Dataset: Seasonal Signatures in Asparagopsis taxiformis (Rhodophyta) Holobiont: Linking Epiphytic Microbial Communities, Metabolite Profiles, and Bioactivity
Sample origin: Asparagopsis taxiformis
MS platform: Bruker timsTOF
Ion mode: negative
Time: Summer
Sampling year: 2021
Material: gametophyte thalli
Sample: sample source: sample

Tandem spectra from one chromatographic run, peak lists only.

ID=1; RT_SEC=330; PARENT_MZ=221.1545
       m/z      Abund
=====================
  220.1463         58
  221.1547        100

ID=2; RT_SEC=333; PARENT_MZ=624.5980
       m/z      Abund
=====================
  182.8221         16
  230.8321         11
  242.8293         52
  244.8265         47
  248.7552         29
  250.7532        100
  252.7503         12
  300.8502         36
  302.8520         15
  624.5980         19

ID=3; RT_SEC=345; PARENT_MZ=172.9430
       m/z      Abund
=====================
  172.8371         97
  172.9450        100

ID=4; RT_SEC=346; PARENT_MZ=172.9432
       m/z      Abund
=====================
  172.9433        100

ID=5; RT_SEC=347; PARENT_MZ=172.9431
       m/z      Abund
=====================
  172.9436        100

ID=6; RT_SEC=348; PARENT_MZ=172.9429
       m/z      Abund
=====================
  172.9446        100

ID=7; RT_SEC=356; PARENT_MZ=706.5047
       m/z      Abund
=====================
  248.7548          9
  250.7535         32
  252.7516        100
  254.7476         21
  322.7350          9
  324.7392          9
  378.7658         11
  380.7589         38
  381.7614         20
  382.7601         47
  384.7572          9
  704.5061          9
  706.5036         25

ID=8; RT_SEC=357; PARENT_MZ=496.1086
       m/z      Abund
=====================
  126.9039         79
  190.0996        100
  307.1159         84

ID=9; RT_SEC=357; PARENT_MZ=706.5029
       m/z      Abund
=====================
  126.9059         16
  250.7528         77
  252.7503        100
  254.7517         18
  322.7358         19
  324.7389          7
  380.7621         56
  381.7628         18
  382.7593         36
  383.7588         10
  384.7593         14
  462.6794          8
  640.2084         12
  704.5019         12
  706.5008         28

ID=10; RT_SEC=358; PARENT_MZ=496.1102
       m/z      Abund
=====================
  163.0858         61
  175.0863         37
  190.0995        100
  297.1362         47
  320.1174         46
  330.0009         35
  344.9947         35
  390.8632         37
  496.1116         46

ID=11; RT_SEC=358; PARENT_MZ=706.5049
       m/z      Abund
=====================
  248.7568         18
  250.7550        100
  252.7523         98
  254.7492         37
  324.7263          8
  326.7305          9
  380.7601         54
  381.7625         23
  382.7579         56
  383.7685         11
  384.7564         10
  704.5098          9
  706.5043         40

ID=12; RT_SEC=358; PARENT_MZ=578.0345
       m/z      Abund
=====================
  518.0909        100

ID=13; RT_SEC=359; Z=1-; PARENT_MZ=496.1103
       m/z      Abund
=====================
  126.9012         33
  163.0867         53
  174.0695         32
  190.0957         59
  320.1146         73
  496.1109        100

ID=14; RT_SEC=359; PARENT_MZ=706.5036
       m/z      Abund
=====================
  248.7510         12
  250.7536        100
  252.7519         82
  254.7507         21
  324.7395         12
  326.7381          6
  378.7646         17
  379.7581          6
  380.7602         57
  381.7640         13
  382.7564         61
  383.7606          8
  384.7577         12
  497.0957          6
  520.0953          8
  704.5020          9
  706.5043         25

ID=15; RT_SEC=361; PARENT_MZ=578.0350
       m/z      Abund
=====================
  126.9032         49
  518.0881        100
  518.1115         40

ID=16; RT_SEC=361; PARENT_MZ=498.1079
       m/z      Abund
=====================
  190.0989        100
  191.1017         45
  320.1143         41
  332.1870         34
  498.1051         42

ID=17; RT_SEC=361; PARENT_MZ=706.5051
       m/z      Abund
=====================
  193.9525          4
  248.7556         10
  250.7532        100
  250.7742          4
  252.7513         80
  254.7475         21
  322.7369          6
  324.7368         11
  378.7608          7
  379.7642         11
  380.7622         32
  381.7622         12
  382.7605         31
  383.7587          5
  384.7385          6
  384.7550          7
  454.7466          4
  704.5180          7
  706.5004         20

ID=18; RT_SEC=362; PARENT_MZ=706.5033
       m/z      Abund
=====================
  248.7573         14
  250.7542         87
  252.7516        100
  253.7569          7
  254.7484         23
  322.7350         13
  324.7204          5
  324.7381          6
  378.7606         10
  379.7606         16
  380.7606         55
  381.7620         13
  382.7594         40
  704.5068          5
  706.5021         34

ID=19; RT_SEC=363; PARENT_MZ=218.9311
       m/z      Abund
=====================
  126.9054        100
  174.8404         18
  218.9310         12

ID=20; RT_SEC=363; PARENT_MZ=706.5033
       m/z      Abund
=====================
  248.7536         24
  250.7520         82
  252.7512        100
  254.7505         10
  324.7377          8
  378.7582         11
  379.7668          6
  380.7614         27
  381.7603          6
  382.3934          5
  382.7591         47
  383.7610          5
  384.7394          9
  462.6853          5
  613.1212          5
  704.5139          6
  706.5028         21

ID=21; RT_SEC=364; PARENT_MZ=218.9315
       m/z      Abund
=====================
  126.9050        100
  174.8409         19
  218.9320         15

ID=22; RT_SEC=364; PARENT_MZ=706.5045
       m/z      Abund
=====================
  128.8303          5
  248.7559         18
  250.7328          4
  250.7537        100
  252.7296          5
  252.7510         82
  254.7504         15
  272.8143          4
  322.7353          8
  324.7349          7
  378.7584          6
  379.7625          8
  380.7594         39
  381.7597         12
  382.7563         29
  383.7635          5
  384.7547         12
  444.9033          5
  452.7408          6
  462.6844          6
  704.4976          9
  706.5062         17

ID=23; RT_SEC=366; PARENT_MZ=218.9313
       m/z      Abund
=====================
  126.9044        100
  174.8435          4
  218.9301         12

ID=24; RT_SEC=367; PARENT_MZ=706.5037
       m/z      Abund
=====================
  248.7551          8
  250.7527         77
  250.7746          4
  252.7508        100
  254.7499         18
  324.7393          7
  378.7657         13
  379.7649         11
  380.7601         33
  381.7647         11
  382.7325          4
  382.7588         30
  383.7598          7
  384.7572         11
  452.7470          7
  453.7445          5
  454.7419          4
  461.6905          4
  704.5100          9
  706.5001         19

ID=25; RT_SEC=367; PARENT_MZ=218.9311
       m/z      Abund
=====================
  126.9046        100
  174.8373          5
  218.9305         20

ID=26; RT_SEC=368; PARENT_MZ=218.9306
       m/z      Abund
=====================
  126.9045        100
  174.8403         21
  218.9312          7

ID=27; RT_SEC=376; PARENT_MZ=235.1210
       m/z      Abund
=====================
  177.0919         81
  178.0636         42
  218.0950         77
  235.1245        100

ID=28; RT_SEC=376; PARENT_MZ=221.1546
       m/z      Abund
=====================
  221.1468        100
  221.1550        100

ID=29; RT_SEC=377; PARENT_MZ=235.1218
       m/z      Abund
=====================
  177.0905         83
  235.1206        100

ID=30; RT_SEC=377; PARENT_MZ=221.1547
       m/z      Abund
=====================
  221.1512        100
